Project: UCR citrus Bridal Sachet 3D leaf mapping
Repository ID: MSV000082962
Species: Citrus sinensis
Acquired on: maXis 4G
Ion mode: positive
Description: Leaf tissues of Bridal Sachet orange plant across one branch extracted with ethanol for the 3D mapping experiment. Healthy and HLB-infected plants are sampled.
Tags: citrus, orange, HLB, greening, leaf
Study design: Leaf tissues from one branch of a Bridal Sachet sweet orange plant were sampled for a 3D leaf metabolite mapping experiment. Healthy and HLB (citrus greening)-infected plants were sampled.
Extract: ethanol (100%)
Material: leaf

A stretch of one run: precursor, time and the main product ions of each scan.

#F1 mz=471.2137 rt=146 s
85.061 9
99.043 9
103.068 9
121.099 7
145.047 13
160.074 9
161.099 8
189.128 7
205.126 9
207.139 12
209.153 11
227.160 9
231.051 15
471.220 100

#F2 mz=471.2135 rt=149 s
121.101 30
127.038 36
145.050 16
160.071 19
175.042 19
189.084 27
193.038 20
207.054 31
207.138 25
223.135 20
225.145 21
279.143 20
290.200 16
471.217 100

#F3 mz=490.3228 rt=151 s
103.071 27
133.088 17
177.055 11
177.110 19
207.065 23
221.140 14
223.131 11
328.061 11
343.075 16
397.096 11
473.297 72
487.220 23
488.231 16
490.328 100

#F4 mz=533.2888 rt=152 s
103.071 8
145.097 6
160.073 24
169.088 6
177.047 7
177.112 7
206.052 6
207.064 12
233.155 6
413.161 7
452.176 6
470.199 6
517.317 21
533.289 100

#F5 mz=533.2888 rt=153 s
89.053 10
137.094 9
145.047 7
146.056 9
147.099 12
177.107 10
203.035 8
207.070 12
208.073 8
335.091 10
517.329 14
530.210 7
531.265 8
533.287 100

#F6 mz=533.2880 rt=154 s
103.077 11
127.038 8
133.082 19
147.099 10
160.075 11
161.080 15
175.038 12
207.063 21
321.246 10
517.334 18
530.203 15
531.238 10
531.268 11
533.286 100

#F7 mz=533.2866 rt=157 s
133.084 6
160.076 4
167.106 4
177.107 4
179.105 4
205.132 4
207.064 8
308.164 4
319.130 4
339.247 4
517.320 7
518.323 8
531.190 4
533.286 100

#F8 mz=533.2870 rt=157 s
89.056 4
121.097 4
131.085 3
133.082 2
147.095 4
160.074 12
205.126 3
206.044 3
207.067 4
293.134 2
339.251 4
470.221 3
517.324 6
533.286 100

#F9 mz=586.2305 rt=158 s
161.028 8
200.124 8
206.177 8
207.066 24
214.098 9
218.117 33
219.124 8
229.097 8
380.170 41
419.157 12
583.160 10
583.336 100
584.337 28
586.231 86

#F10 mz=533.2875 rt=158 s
103.067 4
123.111 2
133.084 2
135.080 4
149.092 4
160.076 7
169.085 3
177.108 3
205.090 2
205.128 3
205.151 2
329.152 3
517.329 7
533.287 100

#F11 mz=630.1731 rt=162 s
85.024 7
129.053 11
153.017 17
177.054 7
195.025 8
303.086 100
304.090 19
331.099 7
431.131 9
449.146 24
465.142 24
476.118 21
477.123 6
483.113 6

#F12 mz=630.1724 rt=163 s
85.025 5
153.015 23
177.055 14
179.040 5
303.088 100
304.091 17
431.140 7
449.145 17
465.142 24
466.148 6
476.115 24
477.121 6
627.362 12
630.173 10

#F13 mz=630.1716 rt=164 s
129.051 10
153.013 12
177.057 12
301.073 10
303.086 100
304.091 13
345.103 7
395.066 7
431.136 10
449.146 16
465.138 22
476.114 21
611.200 8
630.166 9

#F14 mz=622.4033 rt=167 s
85.024 24
89.055 37
133.081 28
155.109 24
177.053 27
177.110 21
201.137 21
303.089 45
303.238 27
317.061 47
321.238 23
479.117 25
605.377 47
622.408 100

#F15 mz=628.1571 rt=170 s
120.092 40
121.064 36
137.055 45
147.064 39
301.077 100
303.084 81
305.250 62
307.262 40
317.075 54
318.073 39
323.251 72
341.283 67
359.280 74
393.050 47

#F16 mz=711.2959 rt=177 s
175.040 16
207.063 100
279.119 17
296.055 14
325.118 23
327.202 39
335.105 14
369.122 18
554.244 22
555.256 26
615.261 19
617.273 16
661.240 15
693.264 52

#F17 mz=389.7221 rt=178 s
114.104 16
144.097 21
155.094 16
177.113 15
208.071 15
233.135 18
325.128 17
333.077 17
340.212 52
345.160 19
354.198 16
375.730 83
376.242 39
389.724 100

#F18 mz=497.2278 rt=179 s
131.044 11
139.100 10
160.076 22
166.048 15
211.163 12
232.052 11
245.227 10
272.106 11
299.252 10
300.265 12
494.242 16
495.179 10
495.250 10
497.230 100

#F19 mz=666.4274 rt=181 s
89.054 10
103.072 19
133.083 17
177.055 18
204.060 10
207.068 12
300.139 11
395.062 8
448.194 10
474.170 18
615.247 20
647.281 16
649.400 26
666.433 100

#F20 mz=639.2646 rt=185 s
121.099 73
149.093 41
151.040 20
207.064 19
234.119 18
274.960 18
275.127 31
283.156 23
305.249 21
311.152 100
312.162 19
331.086 18
587.308 22
637.315 22

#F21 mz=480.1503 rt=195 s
97.024 11
133.088 14
149.049 13
195.175 12
213.104 14
219.112 16
240.105 14
285.226 13
293.134 13
303.067 20
318.096 100
319.103 15
399.147 12
480.148 78

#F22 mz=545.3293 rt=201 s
137.142 7
152.070 7
167.109 7
201.168 7
211.073 10
217.165 7
269.125 7
319.125 7
333.244 7
363.242 11
364.254 10
543.235 10
543.317 84
545.328 100

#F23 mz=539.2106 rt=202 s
181.122 16
181.161 17
227.107 19
236.156 16
254.188 16
286.102 16
289.061 19
291.156 85
323.258 23
325.274 19
374.266 16
479.219 17
537.232 26
539.208 100

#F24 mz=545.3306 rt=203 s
97.021 14
124.075 11
139.074 10
177.053 11
178.049 11
181.085 17
365.264 19
366.273 12
393.185 11
478.198 10
491.279 10
543.229 13
543.313 74
545.330 100

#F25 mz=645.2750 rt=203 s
95.084 3
140.072 3
267.073 3
281.179 5
282.177 3
287.143 3
321.181 3
385.113 3
483.215 11
484.239 3
599.250 3
642.769 4
643.323 3
645.271 100

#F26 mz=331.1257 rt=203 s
91.051 15
93.065 19
119.084 25
131.003 27
149.006 12
161.129 23
178.078 23
195.014 13
211.058 12
233.035 12
241.090 14
250.100 100
299.117 27
300.122 13

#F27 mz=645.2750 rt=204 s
99.044 2
121.089 3
147.040 3
157.104 2
174.966 3
207.062 4
250.089 2
282.148 2
331.124 6
450.699 2
481.772 2
483.223 10
643.285 3
645.272 100

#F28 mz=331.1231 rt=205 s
91.051 19
105.031 12
163.069 12
167.064 14
187.060 12
223.026 12
250.097 92
278.986 14
281.106 14
281.188 13
299.127 17
309.005 15
329.194 13
331.124 100

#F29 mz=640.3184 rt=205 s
175.038 10
207.063 27
208.065 8
254.046 7
281.175 100
282.178 18
299.184 8
316.056 22
331.082 47
332.085 15
483.224 7
593.326 9
622.298 8
637.166 15

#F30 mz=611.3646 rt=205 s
123.113 19
137.128 17
273.258 17
289.251 31
291.270 56
292.271 18
297.281 26
303.089 21
307.264 75
309.279 45
327.292 100
328.296 37
345.302 20
609.282 19

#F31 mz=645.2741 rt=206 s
97.026 15
175.033 17
207.066 30
243.119 16
297.136 14
333.212 14
335.187 14
387.108 13
483.220 23
599.291 14
642.209 14
643.230 15
643.291 17
645.270 100

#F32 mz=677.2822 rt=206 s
101.019 11
177.050 11
207.064 14
291.066 10
299.056 12
317.049 10
325.122 11
357.149 13
375.111 100
376.108 19
474.164 15
627.241 13
659.277 11
660.281 24

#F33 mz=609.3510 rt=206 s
121.098 15
165.124 19
271.243 16
277.255 15
289.255 54
290.256 15
291.268 33
307.266 100
308.266 27
323.260 15
325.281 34
327.290 27
343.287 13
607.259 17

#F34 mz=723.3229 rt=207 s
166.088 14
266.102 6
320.119 5
325.122 6
341.106 6
369.149 5
418.182 6
488.181 12
506.186 13
534.227 35
535.226 7
566.250 100
567.255 48
568.259 5

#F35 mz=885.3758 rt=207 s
146.057 22
147.062 11
157.095 31
163.109 9
215.142 9
260.104 12
261.132 13
276.103 11
286.157 16
330.143 20
331.161 9
385.169 13
462.227 8
885.379 100

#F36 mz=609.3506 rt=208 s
81.065 22
95.081 19
147.060 24
153.134 21
165.124 23
207.067 22
289.247 58
291.271 27
307.264 100
308.268 41
325.272 26
326.276 22
555.311 22
607.277 40

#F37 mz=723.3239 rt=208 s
124.073 7
138.087 8
157.089 7
166.087 10
207.062 19
213.142 8
273.096 7
407.157 8
534.227 35
541.262 8
566.255 100
567.257 24
568.255 9
721.379 9

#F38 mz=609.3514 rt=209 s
123.114 29
137.127 35
139.106 30
149.093 30
207.062 26
271.246 29
279.269 23
289.253 79
291.265 66
301.067 25
307.263 100
308.271 25
309.282 32
327.292 69

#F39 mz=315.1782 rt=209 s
81.066 6
107.075 4
143.090 7
149.053 7
162.059 6
171.007 5
189.061 6
212.009 4
254.064 4
256.156 5
269.141 8
313.130 6
313.167 14
315.180 100

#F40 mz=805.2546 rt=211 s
149.057 33
153.017 35
153.054 37
179.033 19
181.102 10
195.026 17
195.061 43
219.028 10
311.087 25
497.152 100
498.148 45
521.152 13
522.149 12
641.183 17

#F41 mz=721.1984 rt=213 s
119.046 6
147.042 11
175.038 27
176.044 6
207.065 100
208.069 18

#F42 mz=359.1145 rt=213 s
81.064 4
135.997 4
144.042 4
175.078 4
215.066 4
248.990 4
314.052 4
329.064 20
330.068 5
343.091 5
344.088 27
344.201 4
345.090 9
359.115 100

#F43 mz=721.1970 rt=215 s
119.052 9
147.040 9
147.115 8
175.040 39
176.041 7
179.072 8
207.064 100
208.068 34
215.109 9
251.123 8
377.167 8
415.140 7
717.391 11
718.361 7

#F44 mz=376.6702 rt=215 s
209.134 5
223.094 5
230.071 5
260.948 6
293.128 5
304.124 5
305.104 5
340.665 15
341.157 4
354.656 40
355.158 14
355.665 9
362.675 5
376.671 100

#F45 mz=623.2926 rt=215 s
79.049 7
95.082 8
147.115 19
171.119 11
207.070 16
207.137 20
281.179 100
282.179 14
299.184 51
300.190 8
305.245 11
323.258 13
325.275 13
376.674 16

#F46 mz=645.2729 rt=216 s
190.049 9
207.047 8
243.109 21
260.020 7
285.124 26
301.119 11
303.133 23
304.146 9
341.136 8
395.074 7
483.213 9
601.299 7
643.289 12
645.274 100

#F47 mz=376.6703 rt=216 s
116.041 7
124.996 8
231.062 9
236.114 10
258.106 7
276.038 7
331.651 13
340.655 6
341.166 13
345.657 6
354.658 53
355.153 21
367.664 11
376.669 100

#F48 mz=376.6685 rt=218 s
107.040 10
189.109 9
196.138 10
235.127 10
243.014 9
246.101 12
254.127 9
272.128 9
318.145 9
329.155 11
340.659 9
355.151 12
356.166 15
376.665 100

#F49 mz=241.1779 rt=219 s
134.078 5
181.051 6
195.101 5
223.117 3
241.178 100

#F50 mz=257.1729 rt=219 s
83.084 8
169.074 10
173.135 9
187.080 6
223.172 12
226.123 8
235.062 6
241.159 7
257.171 100

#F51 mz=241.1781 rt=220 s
115.036 5
153.088 10
183.100 5
185.109 11
195.097 14
224.053 9
241.179 100

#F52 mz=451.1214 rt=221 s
92.050 5
103.071 12
163.077 7
177.053 5
207.053 5
249.081 5
250.033 7
299.075 9
307.142 5
318.686 5
345.159 6
405.214 13
443.740 6
451.125 100

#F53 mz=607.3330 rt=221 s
107.083 35
145.049 27
167.108 24
175.036 21
207.065 24
267.223 20
303.091 20
305.242 49
306.249 31
321.238 19
322.248 19
323.261 100
324.266 32
341.267 19

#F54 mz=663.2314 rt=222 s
121.098 61
122.103 11
131.081 11
145.048 13
149.094 100
150.099 28
165.072 12
177.055 26
269.166 10
271.092 11
271.124 11
353.089 10
361.094 16
660.310 11

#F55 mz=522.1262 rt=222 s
93.069 4
149.093 4
177.051 5
201.153 4
207.064 4
221.194 5
231.051 18
252.175 3
254.128 3
256.195 4
274.071 100
275.074 15
300.085 3
522.123 40

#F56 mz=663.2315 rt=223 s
93.066 9
121.099 41
131.086 9
149.094 100
150.096 28
160.089 5
187.059 5
217.050 11
293.149 6
311.153 7
353.087 6
361.096 10
395.338 6
661.381 5

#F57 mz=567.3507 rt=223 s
224.103 9
242.113 17
249.063 16
283.268 17
295.158 8
318.097 32
327.215 11
355.197 42
454.262 12
495.300 10
522.666 10
539.346 10
540.367 9
567.354 100

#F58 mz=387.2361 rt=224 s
85.007 1
105.066 1
113.090 1
134.077 1
177.039 1
232.135 1
255.149 1
268.109 1
288.168 1
302.028 2
328.099 1
377.090 1
384.832 1
387.235 100

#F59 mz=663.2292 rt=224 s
93.063 17
119.084 13
121.099 40
145.038 11
149.095 100
158.990 9
166.083 9
177.053 26
194.052 8
211.093 11
213.092 9
293.059 9
353.089 25
361.096 39

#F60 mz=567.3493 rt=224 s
159.081 10
159.114 10
167.093 14
178.057 10
224.100 19
242.114 27
247.070 10
249.054 18
283.260 10
327.202 18
355.202 17
440.225 10
454.274 15
567.351 100

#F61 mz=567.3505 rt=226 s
121.097 15
145.051 12
224.103 12
242.110 15
271.128 17
283.258 15
311.145 14
327.213 22
337.102 15
427.270 12
440.281 14
462.144 14
513.290 13
567.351 100

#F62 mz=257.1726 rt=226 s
124.121 8
133.098 7
149.013 7
151.078 7
158.995 9
176.984 10
179.138 6
180.145 8
184.070 5
255.173 9
257.173 100

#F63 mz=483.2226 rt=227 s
87.004 5
121.098 8
139.109 4
149.097 5
159.024 4
185.100 5
217.119 6
219.184 4
235.133 17
259.135 5
311.156 13
450.787 4
481.190 4
483.223 100

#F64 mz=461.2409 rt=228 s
81.069 9
96.048 7
97.023 7
121.067 8
163.035 10
172.125 8
191.110 9
207.135 17
243.020 8
250.095 8
262.998 9
281.174 100
282.181 16
408.837 11

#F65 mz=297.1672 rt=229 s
87.052 12
87.077 28
105.031 15
115.111 10
145.122 21
147.122 13
209.100 12
229.074 14
249.148 15
271.134 13
279.222 16
282.166 12
295.207 14
297.168 100

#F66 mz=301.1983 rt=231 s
124.117 15
138.059 6
161.049 6
175.074 7
179.026 8
185.132 8
191.121 6
193.122 12
215.186 10
227.117 7
258.090 11
278.923 9
283.187 7
301.201 100

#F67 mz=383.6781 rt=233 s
212.104 1
267.123 1
298.135 1
311.149 2
313.143 3
360.666 2
361.174 2
368.673 4
369.166 2
369.677 2
374.670 12
375.172 4
375.692 2
383.677 100

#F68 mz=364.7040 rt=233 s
86.092 100
121.100 18
126.052 27
199.178 16
221.092 41
224.104 40
225.108 23
242.115 41
290.115 16
309.126 18
312.852 19
318.129 17
321.160 27
326.149 18

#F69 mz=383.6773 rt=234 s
130.060 4
229.079 2
243.115 2
251.036 2
326.167 2
350.145 2
360.673 4
368.672 5
369.170 3
369.674 3
374.672 14
375.174 4
381.228 2
383.677 100

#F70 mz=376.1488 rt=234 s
130.063 33
170.060 6
218.087 3
227.104 4
254.045 3
282.105 3
283.127 3
301.108 3
312.120 3
315.107 3
317.093 3
347.115 3
362.169 3
376.149 100

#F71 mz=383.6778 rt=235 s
107.043 5
130.061 8
170.057 5
175.121 4
220.027 5
267.042 4
273.145 4
313.142 5
338.103 4
341.190 4
368.673 12
374.684 14
375.167 10
383.679 100

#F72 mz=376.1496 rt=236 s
130.063 13
146.014 2
226.057 3
226.076 3
245.076 3
289.110 3
293.137 7
314.126 3
325.131 3
329.087 3
336.136 3
345.063 3
367.137 3
376.149 100

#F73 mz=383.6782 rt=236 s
129.053 19
130.062 21
218.101 10
223.146 12
236.081 11
238.111 11
260.128 11
279.134 12
312.143 12
335.098 12
341.043 10
365.229 11
374.662 18
383.678 100

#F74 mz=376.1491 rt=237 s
130.064 36
170.058 12
212.152 8
254.084 8
274.953 8
283.121 8
290.126 9
314.104 10
329.144 8
336.916 9
345.950 11
354.196 9
374.165 14
376.152 100

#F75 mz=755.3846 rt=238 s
85.022 7
137.094 8
165.090 100
166.094 8
229.142 5
311.147 7
345.056 9
346.057 5
443.317 9
444.135 7
489.324 23
490.326 7
507.331 10
508.332 6

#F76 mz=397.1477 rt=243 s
91.050 12
156.027 14
161.133 10
167.032 11
176.140 12
191.024 10
233.191 12
235.220 12
258.142 16
307.109 12
325.119 42
346.084 12
359.118 17
397.148 100

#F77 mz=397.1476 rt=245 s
199.077 9
217.156 8
228.993 8
245.071 10
265.152 13
293.061 10
303.113 9
323.036 8
325.120 14
331.110 14
341.175 8
379.095 8
395.288 8
397.147 100

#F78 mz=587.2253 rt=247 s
97.024 15
109.023 17
117.068 20
159.114 100
160.120 21
176.108 15
177.126 90
189.126 20
213.129 25
267.139 27
389.160 56
390.161 23
407.172 19
525.200 17

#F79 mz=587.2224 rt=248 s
115.058 28
117.067 51
159.115 100
169.099 21
177.125 79
194.128 18
201.126 22
321.242 17
331.088 17
339.168 18
371.144 57
389.158 44
520.697 25
587.228 39

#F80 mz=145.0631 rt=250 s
84.950 5
109.080 8
109.100 8
117.065 11
120.977 5
121.959 2
122.019 5
145.063 100

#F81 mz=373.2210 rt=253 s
156.039 6
163.073 5
165.062 6
211.054 8
219.057 5
244.096 8
269.119 5
273.110 5
275.113 5
309.144 5
321.065 5
325.124 8
333.119 5
373.221 100

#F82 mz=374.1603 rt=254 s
143.003 17
156.039 30
180.073 17
191.074 40
196.034 30
211.060 56
212.058 21
237.115 22
244.098 20
318.117 23
325.121 100
333.129 63
372.242 21
374.160 79

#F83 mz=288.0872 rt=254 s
133.100 7
167.085 14
172.052 9
183.005 13
189.078 9
191.054 8
219.104 10
230.043 14
233.147 9
268.039 11
273.065 100
274.062 16
274.093 13
288.089 71

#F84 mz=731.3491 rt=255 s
147.114 10
175.040 10
207.064 27
251.088 10
292.167 7
340.123 7
351.287 10
369.120 14
418.175 7
569.298 15
585.200 7
728.348 9
729.327 18
731.345 100

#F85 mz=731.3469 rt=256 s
179.085 3
207.069 6
221.080 15
277.255 3
293.103 3
299.103 3
347.080 6
367.119 3
569.296 9
638.712 3
728.349 3
729.338 7
729.437 4
731.346 100

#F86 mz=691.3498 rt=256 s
81.067 9
85.025 7
105.035 8
149.131 11
177.128 14
251.164 8
269.177 100
270.178 23
276.203 11
349.248 8
413.219 16
432.214 8
511.296 19
673.351 8

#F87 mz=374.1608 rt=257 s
156.034 18
180.072 20
191.065 15
211.058 30
221.113 13
224.084 10
237.092 24
244.087 10
252.096 18
287.116 14
325.123 100
332.131 11
333.120 20
374.157 41

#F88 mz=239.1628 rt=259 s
74.924 7
111.080 7
133.077 4
145.100 10
145.898 5
151.096 6
154.066 6
173.072 10
175.027 12
214.964 7
221.156 9
239.164 100

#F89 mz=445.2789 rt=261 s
110.979 2
175.164 2
182.056 4
205.116 2
231.057 2
241.011 2
262.931 2
312.167 2
317.062 2
326.136 3
329.975 3
332.046 2
386.998 2
445.276 100

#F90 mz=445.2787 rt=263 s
85.061 2
117.086 3
173.110 2
176.076 4
199.017 3
213.091 2
227.145 3
227.181 2
291.127 2
300.151 3
385.055 3
425.306 2
443.254 2
445.277 100

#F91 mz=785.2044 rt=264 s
227.106 3
381.059 19
382.059 3
384.074 3
395.199 5
396.083 26
397.086 18
398.089 6
403.117 3
411.106 100
412.109 30
413.096 6
503.276 4
783.322 3
